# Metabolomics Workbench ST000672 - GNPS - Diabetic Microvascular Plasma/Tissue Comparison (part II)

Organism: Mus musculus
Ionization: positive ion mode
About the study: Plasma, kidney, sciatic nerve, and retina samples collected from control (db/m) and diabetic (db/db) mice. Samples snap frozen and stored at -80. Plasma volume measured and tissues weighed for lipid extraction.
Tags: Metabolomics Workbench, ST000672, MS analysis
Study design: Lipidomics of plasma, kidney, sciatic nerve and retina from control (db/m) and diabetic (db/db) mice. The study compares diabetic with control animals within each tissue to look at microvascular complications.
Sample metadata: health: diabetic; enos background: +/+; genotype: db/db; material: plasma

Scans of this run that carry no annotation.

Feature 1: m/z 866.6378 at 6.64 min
184.073;121, 808.586;999, 866.640;216

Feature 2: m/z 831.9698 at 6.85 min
184.074;395, 185.076;36, 649.512;152, 773.508;200, 810.597;713, 811.603;999, 812.607;378

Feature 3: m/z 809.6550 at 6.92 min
146.982;60, 184.074;999, 604.537;126, 625.518;115, 626.518;602, 649.507;50, 749.507;107, 750.510;832, 773.512;56, 786.599;384, 787.602;90

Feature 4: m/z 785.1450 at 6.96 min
184.073;999, 185.076;109, 760.589;60, 761.585;46, 782.550;61, 783.070;37

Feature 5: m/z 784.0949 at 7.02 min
184.073;999, 185.076;46, 628.543;30, 782.072;31

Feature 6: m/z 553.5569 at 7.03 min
252.269;40, 253.271;43, 264.269;474, 265.272;523, 282.279;58, 283.283;78, 505.518;34, 517.517;135, 535.529;999

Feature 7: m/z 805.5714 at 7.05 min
184.072;19, 385.288;5, 386.277;13, 443.255;13, 502.253;7, 502.331;155, 503.327;12, 504.313;19, 506.298;8, 506.361;126, 507.363;17, 521.305;9, 523.314;5, 527.295;7, 603.535;59, 604.545;22, 663.435;59, 663.938;22, 664.247;9, 664.288;10, 664.564;6, 665.280;7, 665.948;9, 746.512;7, 765.479;32, 766.496;5, 786.605;46, 787.607;15, 803.006;6, 805.572;999

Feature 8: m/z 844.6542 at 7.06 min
184.073;118, 786.600;999, 844.653;186

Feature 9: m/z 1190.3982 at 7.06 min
184.073;56, 625.514;32, 749.514;55, 786.598;715, 787.602;103, 808.583;999, 809.587;172, 1190.383;440

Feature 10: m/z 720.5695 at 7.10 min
184.072;124, 579.534;999, 720.570;890

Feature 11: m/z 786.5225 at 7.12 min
86.098;48, 125.000;120, 184.073;999, 184.858;67, 184.962;54, 185.065;47, 185.168;51, 502.327;40, 524.370;88, 603.534;35, 784.092;217

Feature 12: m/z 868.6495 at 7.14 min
184.073;109, 810.600;999, 868.648;223

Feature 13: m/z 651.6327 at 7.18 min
264.268;364, 282.280;46, 516.517;95, 534.524;999, 552.537;262, 634.621;40, 651.632;229

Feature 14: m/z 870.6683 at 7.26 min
184.073;108, 812.615;999, 870.669;192

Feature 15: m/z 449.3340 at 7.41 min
59.064;584, 449.336;999

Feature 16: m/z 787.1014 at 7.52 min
184.073;999, 185.077;65, 762.600;31, 784.578;39, 785.586;33

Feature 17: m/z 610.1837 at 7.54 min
147.066;41, 221.085;183, 266.999;186, 281.052;212, 313.274;93, 326.967;42, 337.274;85, 355.071;883, 371.104;34, 400.984;113, 415.037;80, 489.057;36, 575.503;142, 577.127;40, 610.184;999

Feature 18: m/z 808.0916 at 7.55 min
146.981;61, 184.074;404, 504.344;107, 505.342;56, 506.354;90, 603.532;122, 625.516;500, 665.956;50, 666.585;98, 667.601;67, 748.564;56, 749.510;742, 790.649;59, 805.999;66, 808.090;999

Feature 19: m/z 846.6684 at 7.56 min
184.074;120, 788.616;999, 846.665;247

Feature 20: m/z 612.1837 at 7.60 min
147.067;16, 221.084;48, 222.085;21, 223.083;30, 267.001;43, 267.999;18, 268.996;27, 281.053;35, 282.052;20, 283.049;31, 313.273;48, 314.280;64, 315.281;27, 326.965;9, 328.971;12, 337.277;34, 338.279;54, 339.280;38, 355.070;134, 356.071;92, 357.069;253, 401.987;12, 402.984;32, 417.037;24, 491.060;9, 576.505;81, 577.510;165, 579.123;20, 595.522;21, 612.181;999

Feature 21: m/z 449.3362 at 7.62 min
59.063;764, 350.343;46, 419.310;50, 449.341;999

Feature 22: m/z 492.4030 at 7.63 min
60.082;36, 102.129;999, 168.001;40, 251.039;71, 307.115;36, 363.171;182, 391.296;32, 419.237;105, 475.300;229, 492.401;556

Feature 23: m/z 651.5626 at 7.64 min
59.065;499, 88.111;97, 261.111;83, 266.250;42, 339.296;24, 531.451;208, 534.524;149, 564.420;123, 601.495;63, 601.513;183, 616.614;96, 633.569;292, 634.632;97, 651.572;999

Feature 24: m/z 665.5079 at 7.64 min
384.143;17, 385.159;5, 439.201;11, 440.200;14, 440.216;7, 441.218;30, 483.365;7, 495.254;7, 495.275;7, 496.272;59, 497.274;106, 551.329;5, 552.336;53, 552.362;8, 553.337;138, 566.563;12, 608.393;41, 609.403;169, 630.532;8, 663.356;14, 665.503;999

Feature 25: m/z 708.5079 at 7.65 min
383.146;27, 435.308;28, 439.196;53, 439.221;20, 495.268;228, 551.327;182, 575.508;79, 607.388;341, 607.439;33, 663.453;629, 708.513;999

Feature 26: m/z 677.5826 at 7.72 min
59.063;146, 287.104;12, 291.202;8, 383.326;56, 492.361;21, 579.534;175, 579.554;33, 660.530;34, 677.582;999

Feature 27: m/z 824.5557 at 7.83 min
184.073;788, 619.567;46, 641.536;141, 641.579;39, 765.479;194, 765.513;73, 765.549;186, 776.578;45, 776.608;51, 813.683;224, 822.000;54, 824.550;999

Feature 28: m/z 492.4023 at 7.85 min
100.111;53, 101.116;46, 102.129;999, 149.019;54, 307.112;41, 363.173;270, 419.238;146, 475.299;277, 492.402;601

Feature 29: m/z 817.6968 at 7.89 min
184.073;656, 185.075;180, 186.078;223, 187.080;60, 617.505;57, 634.554;32, 637.614;100, 637.642;117, 654.637;55, 655.626;124, 655.651;244, 758.572;84, 759.574;999, 787.685;57, 796.076;54, 799.693;50

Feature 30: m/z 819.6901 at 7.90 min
184.074;59, 185.080;5, 385.261;5, 386.278;8, 429.240;11, 586.594;12, 591.567;6, 606.611;10, 612.610;7, 636.628;65, 657.656;12, 760.615;151, 761.554;11, 761.587;37, 790.109;9, 790.617;6, 819.689;999

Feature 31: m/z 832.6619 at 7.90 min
146.984;8, 184.073;28, 387.293;15, 446.334;9, 612.602;32, 630.606;10, 630.629;12, 649.512;193, 691.605;58, 773.508;215, 773.582;10, 774.563;9, 774.630;29, 814.606;11, 829.935;23, 832.656;999

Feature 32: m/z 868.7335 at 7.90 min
184.074;177, 685.551;103, 781.585;70, 809.548;496, 810.598;999, 835.523;74, 868.729;77

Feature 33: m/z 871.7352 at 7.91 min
184.073;172, 642.591;31, 643.585;36, 688.574;57, 784.601;63, 788.629;44, 812.564;253, 813.683;999, 871.731;161

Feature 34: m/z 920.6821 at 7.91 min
184.073;31, 244.166;34, 277.215;81, 491.378;33, 573.487;100, 575.501;79, 577.525;36, 579.535;999, 589.481;150, 591.497;321, 601.511;33, 613.486;128, 629.479;268, 652.602;64, 776.619;33, 789.613;41, 835.664;357, 869.722;125, 869.749;50, 885.713;223

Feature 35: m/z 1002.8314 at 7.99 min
149.023;141, 279.158;88, 313.276;98, 339.289;131, 391.283;999, 577.518;912, 595.525;63, 612.557;425, 1002.828;158

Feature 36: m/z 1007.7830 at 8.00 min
413.267;666, 617.513;999, 1007.788;487

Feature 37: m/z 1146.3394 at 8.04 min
221.084;6, 267.001;14, 281.051;39, 297.082;7, 341.017;40, 355.071;130, 371.102;115, 429.088;104, 445.121;90, 503.110;40, 519.134;12, 577.121;10, 835.667;50, 836.664;32, 849.102;12, 889.234;5, 1111.289;138, 1146.326;999

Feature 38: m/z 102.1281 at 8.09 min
58.068;37, 60.048;339, 60.085;441, 74.098;21, 102.130;999

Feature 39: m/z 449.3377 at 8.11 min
59.063;540, 350.341;48, 449.339;999

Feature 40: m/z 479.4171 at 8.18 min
88.113;999, 89.116;259, 420.328;59
